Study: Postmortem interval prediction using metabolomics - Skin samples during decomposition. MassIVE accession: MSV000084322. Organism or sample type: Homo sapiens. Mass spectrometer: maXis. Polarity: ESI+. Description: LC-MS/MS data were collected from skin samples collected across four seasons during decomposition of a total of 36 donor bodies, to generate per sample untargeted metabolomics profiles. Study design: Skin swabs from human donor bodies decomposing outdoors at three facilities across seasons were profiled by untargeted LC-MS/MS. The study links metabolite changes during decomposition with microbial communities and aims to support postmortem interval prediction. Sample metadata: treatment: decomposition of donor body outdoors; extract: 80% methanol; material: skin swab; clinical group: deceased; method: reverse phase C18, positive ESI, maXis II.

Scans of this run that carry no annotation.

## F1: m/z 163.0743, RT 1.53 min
m/z|RA
105.0291|54
127.0775|17
163.0724|100

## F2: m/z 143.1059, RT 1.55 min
m/z|RA
98.0293|40
98.1007|38
107.0874|100
125.0996|89
126.0902|38

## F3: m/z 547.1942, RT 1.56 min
m/z|RA
233.0755|15
234.0843|7
337.1034|100
338.1035|25
365.1436|7

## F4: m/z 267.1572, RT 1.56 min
m/z|RA
199.0430|90
215.0114|100
233.2240|45
241.0842|93
249.1210|83
250.1452|81

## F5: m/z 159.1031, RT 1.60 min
m/z|RA
89.0573|8
95.0712|12
97.0652|31
113.0686|11
123.0786|13
129.0800|8
141.0545|16
141.0940|100

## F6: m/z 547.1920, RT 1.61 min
m/z|RA
233.0770|15
337.1024|100
338.1125|15

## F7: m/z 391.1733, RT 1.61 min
m/z|RA
167.0320|8
181.0831|14
191.0704|9
194.0690|6
233.0749|100
234.0836|10
273.0702|5
276.9428|7
281.1816|8
287.0536|4
295.1665|6
330.0509|4
342.2472|9
374.0913|6
386.0144|5
389.1980|8

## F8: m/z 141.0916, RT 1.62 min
m/z|RA
82.0756|7
88.9302|6
95.0832|13
97.0351|6
97.0516|5
97.0682|19
97.9938|8
99.0810|7
113.0848|7
113.1010|8
114.0987|6
116.0010|7
117.0374|8
123.0512|6
123.0795|21
124.0906|5
141.0931|100

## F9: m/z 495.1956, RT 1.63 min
m/z|RA
337.0328|6
337.1002|100
338.0618|10
338.1024|31

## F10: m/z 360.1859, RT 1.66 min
m/z|RA
105.0295|24
140.0462|6
149.0626|6
155.0174|8
163.0768|100
164.0630|7
164.0849|11
181.0223|10
183.1069|10
191.0978|6
199.0438|11
221.1150|6
245.1834|7
247.2165|7
285.0856|5
343.1577|4
343.9768|4
357.2478|5

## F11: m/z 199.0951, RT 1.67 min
m/z|RA
97.0687|34
123.0484|35
140.0407|17
169.0643|6
173.0786|23
181.0404|24
181.1646|15
199.0929|100

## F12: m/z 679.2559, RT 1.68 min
m/z|RA
337.1063|47
338.1051|7
365.1363|100
366.1356|22
367.1471|5

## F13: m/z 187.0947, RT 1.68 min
m/z|RA
125.9875|26
141.0912|27
159.9720|14
164.1072|9
169.0484|28
169.1045|42
187.0926|100

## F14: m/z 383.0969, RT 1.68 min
m/z|RA
164.0685|58
181.0803|78
183.0985|100
219.0360|49
221.0274|49
221.0501|55
224.0657|57
225.0779|53
225.1127|75
233.0837|66
241.1102|50
271.0855|59
275.1387|69
283.2720|69
289.0922|60
337.0975|52
361.1332|50
375.2075|49

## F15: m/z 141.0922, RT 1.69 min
m/z|RA
95.0838|38
113.0706|37
113.0916|79
123.0835|100
124.9465|25
130.9682|17

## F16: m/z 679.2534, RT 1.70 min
m/z|RA
337.0521|6
337.1082|53
338.1003|9
365.1374|100
366.1381|30
367.1570|6

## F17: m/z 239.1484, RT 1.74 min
m/z|RA
89.0547|22
117.0838|9
133.0849|23
134.0741|6
151.0889|8
163.0761|23
177.1102|23
179.0444|8
193.1956|7
194.0580|9
221.1425|7
221.1639|9
223.0887|7
239.1523|100

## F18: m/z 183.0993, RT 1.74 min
m/z|RA
89.9048|4
111.9539|12
113.9441|10
119.0882|7
125.0253|7
131.9778|10
151.0338|8
159.9678|15
165.0918|14
167.1032|8
168.1008|3
177.9572|12
183.0979|100

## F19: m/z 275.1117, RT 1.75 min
m/z|RA
106.0320|5
141.0950|12
183.0851|5
208.0531|10
215.0047|18
217.0986|21
217.1169|12
228.8256|3
242.1460|8
256.1489|20
259.1388|8
259.1643|11
264.0068|12
275.1145|100

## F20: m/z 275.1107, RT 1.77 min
m/z|RA
163.0836|18
179.0043|15
197.0799|18
197.9990|7
214.9668|21
215.0248|18
216.1243|20
217.0934|18
223.1431|16
230.1312|13
233.0636|23
247.0470|13
257.1033|24
257.2471|19
275.1144|100

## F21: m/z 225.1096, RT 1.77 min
m/z|RA
156.9984|7
157.1200|7
165.1288|15
166.0977|9
180.0200|11
185.0349|9
195.0364|12
207.1369|17
213.9743|11
221.0329|8
225.1088|100

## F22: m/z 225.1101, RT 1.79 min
m/z|RA
95.0742|14
113.0021|10
113.0574|12
131.0587|4
159.0481|5
165.0942|13
169.1186|9
181.8217|3
207.0652|6
209.0518|10
209.1491|19
209.1957|7
223.1033|8
225.1109|100

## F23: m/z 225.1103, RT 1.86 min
m/z|RA
149.1060|99
151.0721|64
177.0999|100
189.1321|92
191.1798|56
196.9953|63
206.1221|56
207.1141|77
209.1712|23

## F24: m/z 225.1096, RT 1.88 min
m/z|RA
95.0882|3
143.0681|6
143.0869|9
145.1001|2
183.0968|6
197.1983|9
207.0912|12
225.1109|100

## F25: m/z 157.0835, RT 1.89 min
m/z|RA
106.9863|26
125.0080|22
130.0831|30
139.0783|26
139.1046|11
157.0863|100

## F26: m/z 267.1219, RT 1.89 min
m/z|RA
98.9738|22
103.0439|21
171.9935|26
179.0003|16
192.1154|31
207.0253|22
209.0838|44
209.1181|20
224.0953|28
227.0381|20
243.0386|23
265.1141|16
265.2354|23
267.1255|100

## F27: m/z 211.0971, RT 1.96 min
m/z|RA
81.0348|14
105.0300|35
106.0405|16
123.0796|13
128.0738|14
149.0604|100
150.0613|13
165.0562|12
166.0817|10
186.0370|15
193.0606|17
207.0589|9

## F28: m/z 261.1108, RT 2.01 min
m/z|RA
95.0508|7
109.0231|2
111.0424|7
197.1213|7
220.1000|9
224.1381|14
225.0865|9
238.8946|7
242.9945|7
243.1511|11
261.1105|100

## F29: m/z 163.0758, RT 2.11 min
m/z|RA
99.0770|7
105.0335|14
106.0331|5
119.9975|7
149.0187|7
151.0480|6
163.0780|100

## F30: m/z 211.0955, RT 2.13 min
m/z|RA
105.0328|55
123.0305|14
123.0505|14
144.0012|13
147.0856|12
149.0551|100
150.0414|8
155.0774|14
156.1406|5
163.0384|34
193.0767|9
194.0995|18

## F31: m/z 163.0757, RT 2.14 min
m/z|RA
105.0311|10
106.0375|7
128.9476|6
141.9775|11
163.0779|100

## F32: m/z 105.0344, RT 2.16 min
m/z|RA
104.7244|19
105.0085|22
105.0315|100
105.0699|17
105.2058|6

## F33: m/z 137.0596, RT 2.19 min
m/z|RA
91.2604|5
137.0605|100

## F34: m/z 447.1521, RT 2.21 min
m/z|RA
97.0323|26
103.0445|26
127.0375|47
145.0582|30
163.0540|32
169.0486|37
180.0819|27
205.0804|30
207.0643|83
228.0629|23
231.0526|32
233.0833|33
247.0776|100
249.0736|62
251.0841|41
251.1260|99
261.1091|50
289.1011|39

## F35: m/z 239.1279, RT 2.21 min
m/z|RA
97.0663|19
105.0246|38
127.1524|18
133.0697|27
143.1078|18
161.1020|17
163.0725|100
164.0484|27
164.0790|36
175.0484|21
177.0913|23
193.1287|21
200.0733|19
207.0281|24
213.0452|26
221.0540|18
222.1330|14
239.1313|69

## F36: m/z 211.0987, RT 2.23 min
m/z|RA
91.0512|14
105.0342|60
109.0643|23
116.0729|15
133.0995|13
135.0805|12
139.1278|11
149.0107|14
149.0602|100
150.0692|30
151.1130|10
153.0814|13
169.1115|21
177.0984|16
192.0983|12
193.1314|23
194.0889|10
195.0994|12

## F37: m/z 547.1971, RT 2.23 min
m/z|RA
105.0329|4
231.0586|5
232.0828|4
233.0767|16
234.0810|5
337.0421|6
337.1059|100
338.1081|22
365.1435|7

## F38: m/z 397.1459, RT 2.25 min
m/z|RA
98.0633|9
164.0190|11
185.0833|7
209.0401|7
209.0717|49
210.0784|11
210.1257|8
234.0869|14
235.1010|10
241.1476|8
261.0888|9
268.0842|9
349.0540|9
355.1743|7
378.3127|7
380.3984|8
389.0847|8
397.1460|100

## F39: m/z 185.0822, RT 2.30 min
m/z|RA
112.9592|19
139.0374|20
153.0404|22
153.0589|15
155.0976|30
166.0929|16
167.1076|24
181.0243|10
185.0786|100

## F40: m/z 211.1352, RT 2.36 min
m/z|RA
93.0694|15
95.0498|18
95.0806|11
99.0451|14
100.0506|10
105.0366|47
109.1046|18
135.0812|17
149.0602|100
150.0644|13
151.0336|10
153.0925|22
154.0828|13
166.0663|14
169.0869|12
169.1177|33
193.1143|18
195.0539|11

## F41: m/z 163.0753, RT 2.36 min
m/z|RA
105.0334|25
106.0333|7
106.9159|2
163.0718|100

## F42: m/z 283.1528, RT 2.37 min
m/z|RA
99.0431|11
122.1089|7
159.1223|8
167.0764|10
185.1485|9
191.1833|11
205.2016|9
225.0336|7
245.2259|11
247.2490|8
255.0768|7
257.1030|7
265.1463|13
265.2372|8
267.1194|8
267.2090|7
281.1393|13
283.1490|100

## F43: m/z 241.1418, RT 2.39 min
m/z|RA
99.0415|8
99.0807|13
111.0466|7
111.0756|9
123.0519|11
125.0559|21
126.0566|15
175.1031|9
177.0970|9
181.0562|10
181.1077|9
183.1021|10
183.1353|7
201.1878|10
206.0400|10
224.0968|9
225.0969|7
241.1427|100

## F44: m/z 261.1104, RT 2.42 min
m/z|RA
117.0596|53
135.0814|26
151.0669|49
153.0468|76
161.1073|84
165.0408|13
165.1982|18
177.1192|55
196.1292|46
207.1375|43
209.1394|48
221.0352|59
241.1396|100
242.0829|26
243.0316|33
243.1794|58
257.0418|43

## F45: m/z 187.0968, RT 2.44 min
m/z|RA
123.0496|7
134.0772|10
141.0920|13
151.1062|10
159.0947|9
162.0357|8
163.1099|6
169.0933|17
187.0937|100

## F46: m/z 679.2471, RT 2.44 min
m/z|RA
337.1046|53
338.1037|9
365.1359|100
366.1400|24
367.1479|6

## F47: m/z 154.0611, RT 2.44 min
m/z|RA
93.0296|46
100.9155|19
109.0996|44
110.0332|16
111.0451|16
119.0712|8
125.0602|100
126.0640|30
127.1011|13
127.1174|15
135.0678|9
137.0816|30
154.0580|33

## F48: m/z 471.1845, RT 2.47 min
m/z|RA
163.0710|4
167.0720|4
179.0717|5
181.0415|7
210.0819|5
234.0894|11
243.0762|8
250.1149|4
261.0548|4
261.1035|5
278.1093|5
283.1055|4
337.0880|5
341.9742|5
418.2042|4
441.1744|5
469.1717|5
471.1846|100

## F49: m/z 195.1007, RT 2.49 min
m/z|RA
148.0687|100
151.0375|92
151.1000|48
154.0840|41
156.1573|47
185.1227|55

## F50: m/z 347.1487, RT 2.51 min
m/z|RA
149.0627|33
153.0684|34
167.0751|44
173.0463|32
180.0822|49
181.0870|64
208.0561|35
211.0773|100
225.0969|38
232.0748|32
251.1046|33
251.2056|32
285.1045|34
297.1104|35
311.1375|46
313.1198|33
329.1332|39
330.1436|35

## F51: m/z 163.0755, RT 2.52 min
m/z|RA
103.0439|10
105.0380|23
163.0726|100

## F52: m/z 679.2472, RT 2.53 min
m/z|RA
337.1033|54
338.1062|12
365.0485|4
365.1353|100
366.1439|23
367.1430|4

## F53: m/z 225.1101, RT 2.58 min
m/z|RA
99.0457|9
109.0549|7
125.0985|7
126.0851|5
130.9766|6
139.0812|10
161.1297|8
167.1119|6
178.0937|7
179.0905|9
179.1378|7
180.1229|6
189.1086|7
207.1098|6
207.1393|16
209.0563|11
209.1205|4
225.1072|100

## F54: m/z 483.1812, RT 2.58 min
m/z|RA
149.0695|19
163.1519|23
181.0464|24
209.0774|20
231.1096|20
242.0721|19
251.1209|21
252.0751|25
272.1376|27
273.0737|22
274.0748|26
297.0846|21
309.1300|19
325.1096|19
337.0978|26
340.0744|20
481.2591|20
483.1863|100

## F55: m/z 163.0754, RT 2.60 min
m/z|RA
105.0336|8
119.0351|9
131.0494|3
132.0554|5
147.0498|8
160.0663|6
163.0791|100

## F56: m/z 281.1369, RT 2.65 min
m/z|RA
97.0959|6
109.0788|6
115.0777|5
157.0810|5
165.0906|6
175.0904|6
182.0938|6
191.1813|10
192.0891|5
223.0840|8
249.0283|5
249.0706|7
259.0437|6
265.1123|7
265.1393|8
265.2508|7
279.1307|11
281.1339|100

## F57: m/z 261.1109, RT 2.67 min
m/z|RA
94.0693|41
95.0495|50
107.0906|50
109.1018|48
127.0762|100
127.1061|29
161.0880|49
178.9970|80
207.0686|41
207.1353|36
209.1286|55
225.1523|46
226.1166|46
227.1650|42
228.1342|29
234.1073|50
243.1377|33
243.1562|39

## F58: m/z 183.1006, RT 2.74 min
m/z|RA
99.0283|17
109.0466|8
121.1042|18
125.0601|18
140.0098|6
141.9578|20
150.0536|10
159.9348|12
160.9748|11
164.1071|14
165.1043|11
183.0994|100

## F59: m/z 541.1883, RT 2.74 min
m/z|RA
97.0227|9
167.0639|13
181.0555|21
267.1589|13
283.1476|11
286.0714|8
299.1369|11
307.1369|10
323.1352|9
329.0711|21
329.0987|12
337.1057|14
351.1158|9
366.1492|11
374.1252|9
499.0002|8
539.1310|11
541.1863|100

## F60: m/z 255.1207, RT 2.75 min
m/z|RA
99.1213|26
101.0518|24
105.0289|35
124.0542|22
133.0648|21
141.0612|19
153.0501|22
159.1126|24
160.9906|17
163.0576|17
163.1267|19
163.1423|27
183.0785|20
184.1094|19
185.1453|20
237.1167|21
238.2271|23
255.1216|100

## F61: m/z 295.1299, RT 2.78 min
m/z|RA
109.0955|46
113.0529|50
121.0904|49
179.1173|49
207.0793|71
219.0272|49
223.1023|68
237.1010|100
237.2370|45
247.2278|56
261.0551|55
261.1155|44
261.1468|66
277.1268|61
279.1530|44
286.0910|50
293.1356|54
293.1789|53

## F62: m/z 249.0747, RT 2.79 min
m/z|RA
95.0511|5
117.0904|7
135.1128|10
173.0810|6
178.0085|10
178.0820|9
188.0737|9
191.0680|7
203.0585|5
213.0660|5
213.0882|7
229.0210|7
231.0502|6
231.1258|6
232.0895|5
242.1233|7
247.0911|9
249.0757|100

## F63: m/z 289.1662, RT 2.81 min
m/z|RA
95.0786|51
120.0391|42
121.0724|58
125.0988|44
143.0728|47
157.0901|74
163.1316|37
175.1151|87
181.0354|40
189.1105|38
211.1314|53
219.0253|41
235.1197|43
253.1046|60
253.1316|97
253.1497|100
254.1467|56
289.1627|92

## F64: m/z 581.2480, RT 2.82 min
m/z|RA
167.0670|6
173.0568|9
265.1044|30
265.1382|27
267.0861|10
267.1244|9
267.1544|51
268.1659|8
269.1691|8
281.1441|6
283.1531|8
336.1163|5
337.0500|5
337.1054|100
338.0909|14
338.1092|17
365.1332|12
579.1334|6

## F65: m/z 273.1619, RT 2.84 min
m/z|RA
105.0333|18
117.0509|9
132.0399|12
139.0477|11
162.1102|8
166.0915|13
193.0495|37
194.0480|10
210.1401|9
215.0612|12
219.0557|9
222.0458|12
227.1099|10
229.0335|8
255.0892|9
256.0886|9
271.1077|10
273.1630|100

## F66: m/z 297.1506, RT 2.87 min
m/z|RA
113.1056|78
131.1126|48
153.0628|67
181.0281|43
181.0477|72
217.0105|62
235.0606|47
237.0692|64
237.2320|44
261.0936|48
279.0789|55
279.1147|74
279.1442|48
279.2329|57
280.1157|43
295.1240|84
295.1573|100
295.1906|59

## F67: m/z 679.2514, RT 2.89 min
m/z|RA
337.1037|49
338.1071|7
365.1342|100
366.1402|23
367.1353|6
367.1584|6

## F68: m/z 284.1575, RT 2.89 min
m/z|RA
109.1060|32
109.8482|31
112.0367|31
123.0493|53
123.0766|39
182.1665|46
185.1678|35
239.1298|35
247.0534|40
247.1396|34
249.0815|34
265.1419|100
265.1718|38
265.2391|33
266.1518|34
267.0685|32
267.1083|38
269.1279|34

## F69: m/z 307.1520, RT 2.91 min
m/z|RA
105.0335|14
107.0715|17
127.0340|11
178.1006|16
181.0401|11
185.1172|13
202.1300|11
211.0862|10
215.1111|13
243.1655|14
245.0608|11
246.1162|11
265.1580|11
273.1682|14
289.1391|12
305.1467|16
305.2349|14
307.1541|100

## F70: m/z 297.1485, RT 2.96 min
m/z|RA
97.0296|23
99.0694|24
99.0810|34
133.0595|27
133.0863|24
163.0634|28
167.1124|24
168.1509|22
179.1100|26
183.0726|30
184.0893|24
221.1171|29
234.1034|21
237.0847|23
259.0611|21
279.1360|100
280.1384|31
295.1861|23

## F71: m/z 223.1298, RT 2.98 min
m/z|RA
107.0609|1
123.0840|3
125.0858|2
125.1030|2
131.9624|2
148.8269|2
149.0572|3
151.1073|2
161.0971|2
163.1313|3
177.1013|1
185.0572|2
195.1280|2
197.0135|1
207.1393|2
219.0985|2
221.1551|1
223.1284|100

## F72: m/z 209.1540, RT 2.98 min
m/z|RA
99.0422|13
105.0409|11
105.0555|11
119.0911|21
123.0760|16
133.1034|12
137.0943|13
149.0541|32
149.1307|19
153.0742|11
153.0955|13
165.1284|11
167.1147|13
167.1435|12
181.0877|14
190.1043|11
191.1416|21
209.1572|100

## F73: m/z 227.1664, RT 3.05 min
m/z|RA
95.0518|42
99.0323|49
105.0372|37
123.0801|32
127.0924|62
127.1120|31
162.1009|76
167.0700|37
181.0932|43
187.0326|37
190.0994|42
191.1252|41
208.1103|81
209.0836|39
209.1543|87
210.1359|33
211.1317|43
227.1664|100

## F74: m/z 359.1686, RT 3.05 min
m/z|RA
99.0744|13
105.0333|35
121.0674|12
159.0493|13
163.0774|100
164.0828|23
181.0491|20
185.1113|19
186.1304|14
197.1113|13
211.0847|14
221.1212|14
229.0713|12
234.0486|12
299.1934|14
342.2252|12
357.2420|13
359.1719|61
